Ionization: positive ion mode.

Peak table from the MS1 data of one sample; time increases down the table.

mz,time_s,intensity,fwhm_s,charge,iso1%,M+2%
447.115,232,3.7e1,8,-,-,-
383.119,232,8.0e1,3,-,-,-
381.108,232,5.7e1,3,-,-,-
308.112,233,1.3e2,4,-,-,-
319.138,233,1.1e2,2,-,-,-
423.075,233,9.1e1,3,-,-,-
479.080,233,9.1e1,4,-,-,-
239.065,233,7.5e1,3,-,-,-
398.111,233,7.2e1,3,-,-,-
431.107,233,5.7e1,5,-,-,-
931.112,233,5.0e1,2,-,-,-
269.062,233,4.5e1,5,-,-,-
266.121,234,1.2e2,3,-,-,-
757.218,234,6.1e1,3,1,45,-
403.114,234,5.3e1,5,-,-,-
194.127,234,1.6e2,4,-,-,-
195.123,234,9.0e1,2,-,-,-
409.096,234,6.7e1,3,1,30,-
357.172,234,4.1e1,3,-,-,-
175.113,235,8.6e1,4,-,-,-
408.083,235,8.2e1,2,-,-,-
377.154,235,7.6e1,3,-,-,-
393.129,235,5.1e1,3,-,-,-
141.957,236,6.2e1,3,-,-,-
409.102,238,1.6e2,5,-,-,-
387.119,238,9.0e1,3,-,-,-
320.017,238,5.7e1,3,-,-,-
226.079,238,1.5e2,3,-,-,-
175.038,238,1.3e2,4,-,-,-
432.180,238,1.2e2,3,-,-,-
602.086,238,9.7e1,4,-,-,-
826.162,238,9.2e1,3,-,-,-
626.204,238,7.4e1,4,-,-,-
414.080,238,6.7e1,3,2,53,-
427.080,238,5.0e1,4,-,-,-
180.083,238,4.3e1,3,-,-,-
426.077,239,6.8e1,4,-,-,-
242.099,239,5.8e1,4,-,-,-
525.201,239,4.7e1,3,-,-,-
410.113,239,4.6e1,2,-,-,-
